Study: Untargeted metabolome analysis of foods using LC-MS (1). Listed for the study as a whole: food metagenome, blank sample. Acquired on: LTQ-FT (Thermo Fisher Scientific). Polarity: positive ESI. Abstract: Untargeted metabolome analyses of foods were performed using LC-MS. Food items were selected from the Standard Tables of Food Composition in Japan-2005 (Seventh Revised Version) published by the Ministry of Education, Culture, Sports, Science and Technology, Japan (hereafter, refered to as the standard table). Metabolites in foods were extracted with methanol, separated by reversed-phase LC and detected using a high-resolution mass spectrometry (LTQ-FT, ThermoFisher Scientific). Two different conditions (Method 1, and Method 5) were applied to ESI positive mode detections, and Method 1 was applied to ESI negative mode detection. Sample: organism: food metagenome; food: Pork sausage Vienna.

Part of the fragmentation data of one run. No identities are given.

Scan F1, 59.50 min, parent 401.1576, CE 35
- above 50% of base peak: 383.2176
- 4-15%: 339.2324 351.1807 369.1711 371.2620
- below 4%: 217.0842 330.1506 331.3730

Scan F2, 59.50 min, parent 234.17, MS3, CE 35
- above 50% of base peak: 159.0445 201.1286
- 15-50%: 109.9987 124.8815 140.1502 161.1310 174.3560 202.2327 216.1647 217.2003
- 4-15%: 95.0616 97.8945 99.9931 106.9094 122.0054 123.5065 133.1197 134.9888 145.0703 147.0598 148.9598 175.2225 176.1254 177.0701 178.2381 192.0629 199.2132 206.2868

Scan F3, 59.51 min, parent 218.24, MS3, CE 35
- above 50% of base peak: 137.1586 138.0569 201.0845
- 15-50%: 136.1042
- 4-15%: 92.8899 94.9329 106.8834 121.0755 124.1768 145.0161 159.0877 190.2973
- below 4%: 97.7897 133.2437

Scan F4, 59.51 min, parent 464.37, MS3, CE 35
- above 50% of base peak: 343.2532
- 4-15%: 446.3539
- below 4%: 283.2835

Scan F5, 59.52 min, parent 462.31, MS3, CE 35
- above 50% of base peak: 343.1712
- 4-15%: 444.2945
- below 4%: 281.1658

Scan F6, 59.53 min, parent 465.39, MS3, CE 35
- above 50% of base peak: 344.3060
- 15-50%: 343.1740
- 4-15%: 447.3435
- below 4%: 283.0754 284.0767

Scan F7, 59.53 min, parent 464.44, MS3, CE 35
- above 50% of base peak: 343.1717 344.2538
- 4-15%: 223.3263 240.1838 284.2336 296.2241 299.0826 403.2624 437.3120 445.4651 446.3515 447.3823 449.2959

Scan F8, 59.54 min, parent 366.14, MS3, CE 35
- above 50% of base peak: 348.2009
- 15-50%: 330.3210
- 4-15%: 237.0981 250.1291 255.2389 273.1838 302.2125 320.3149 338.1494

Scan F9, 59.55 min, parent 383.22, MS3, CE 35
- above 50% of base peak: 323.2975 351.2664 368.1310
- 15-50%: 229.1751 319.2070 337.2211 350.0500
- 4-15%: 201.2177 217.4805 245.2203 276.9731 291.3292 292.1640 295.2896 305.2436 308.3314 320.1884 321.1476 335.5675 336.2098 352.4179 353.3555 355.1936
- below 4%: 225.5357 231.1573

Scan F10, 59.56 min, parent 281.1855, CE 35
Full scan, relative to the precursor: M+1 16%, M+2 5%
- above 50% of base peak: 234.1578
- 15-50%: 218.1973
- 4-15%: 201.1544 235.2050
- below 4%: 263.1292

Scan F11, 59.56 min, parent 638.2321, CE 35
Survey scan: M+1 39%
- above 50% of base peak: 463.3747 465.4142 621.3099
- 15-50%: 462.3729 464.3484
- 4-15%: 603.4709 620.2571
- below 4%: 602.3142

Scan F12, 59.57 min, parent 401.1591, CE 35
- above 50% of base peak: 361.1045
- 15-50%: 384.2969
- 4-15%: 378.4614
- below 4%: 353.2400

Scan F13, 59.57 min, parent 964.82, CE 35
- above 50% of base peak: 913.4033
- 15-50%: 374.3339 653.6089 801.1566 856.4136 909.9908 917.0076 920.0474 946.4214
- 4-15%: 307.0289 841.8912 916.1146 932.3068

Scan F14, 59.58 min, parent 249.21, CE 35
- above 50% of base peak: 172.9953
- 15-50%: 231.0954
- 4-15%: 116.9458 174.9902 180.9964 221.1587 234.0164

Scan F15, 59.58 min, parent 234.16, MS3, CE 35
- above 50% of base peak: 159.1249 201.1461
- 15-50%: 140.0250 161.1664 202.2142 217.2021
- 4-15%: 108.1292 110.0052 119.0771 124.0709 125.0513 130.9404 146.9705 149.0655 173.2292 174.0948 175.2298 176.2300 192.1309 199.0036 216.1463
- below 4%: 136.0950 137.1508 142.1232 145.1528 156.8173 162.2234 206.1655

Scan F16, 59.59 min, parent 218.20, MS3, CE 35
- above 50% of base peak: 201.2021
- 15-50%: 106.9527 136.0703 138.1673 145.2005 190.0364
- 4-15%: 104.9126 120.7425 123.0606 137.1029

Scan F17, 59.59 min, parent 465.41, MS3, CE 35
- above 50% of base peak: 343.2174 344.2606
- 4-15%: 421.5583 447.1163
- below 4%: 282.3139 299.3582 345.3545 405.2374 450.5010

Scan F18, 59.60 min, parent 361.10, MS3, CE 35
- above 50% of base peak: 346.1511
- 4-15%: 316.2699
- below 4%: 331.1869

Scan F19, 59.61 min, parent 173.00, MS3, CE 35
- above 50% of base peak: 58.9902 117.0473
- 15-50%: 114.0269
- 4-15%: 114.6780 131.0307

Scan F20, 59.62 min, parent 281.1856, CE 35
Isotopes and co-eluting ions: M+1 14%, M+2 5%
- above 50% of base peak: 234.1771
- 15-50%: 218.1551
- 4-15%: 201.1717 235.1504 263.1363
- below 4%: 239.7720

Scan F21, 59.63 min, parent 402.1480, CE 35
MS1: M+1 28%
- above 50% of base peak: 361.1868
- 4-15%: 384.1565

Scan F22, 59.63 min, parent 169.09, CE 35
- above 50% of base peak: 137.0017

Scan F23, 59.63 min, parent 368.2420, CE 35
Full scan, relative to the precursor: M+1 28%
- above 50% of base peak: 350.2229
- 4-15%: 332.3119

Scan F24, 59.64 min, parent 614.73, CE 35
- above 50% of base peak: 334.3474 477.9355 596.3431
- 15-50%: 323.2187 331.3206 355.0042 411.1022 434.3389 479.4591 499.1962 526.3282 543.0856 555.8952 597.5138
- 4-15%: 250.1335 316.0874 371.1864 373.3171 444.1359 462.3354 599.6664

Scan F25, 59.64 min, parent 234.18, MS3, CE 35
- above 50% of base peak: 159.0854 201.1699
- 15-50%: 110.0695 139.9867 161.0425 175.0412 202.2518 216.2773 217.1651
- 4-15%: 82.9363 92.9773 95.0854 97.9625 106.9213 119.0604 124.0860 124.9696 133.2227 141.9975 145.1598 147.0286 147.9707 149.1132 164.1558 173.0130 176.1220 192.1097
- below 4%: 120.9902

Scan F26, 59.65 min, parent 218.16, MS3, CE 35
- above 50% of base peak: 138.0749 201.1874
- 15-50%: 121.0849 137.0184 145.0072 159.0614 190.2599
- 4-15%: 80.8508 95.0218 122.0688 135.9454 173.1611 196.4475

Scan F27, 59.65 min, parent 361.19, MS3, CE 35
- above 50% of base peak: 346.1154
- 4-15%: 316.1301 331.2512

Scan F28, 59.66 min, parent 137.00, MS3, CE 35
- above 50% of base peak: 108.9122
- 4-15%: 90.8775
- below 4%: 80.9472

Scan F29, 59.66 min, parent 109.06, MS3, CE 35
- above 50% of base peak: 80.9232 91.1129
- 15-50%: 66.8928

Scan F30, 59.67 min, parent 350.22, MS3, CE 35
- above 50% of base peak: 275.2348 304.2217 322.3614 332.2578
- 4-15%: 239.3731
- below 4%: 168.1552 259.0492 314.0649
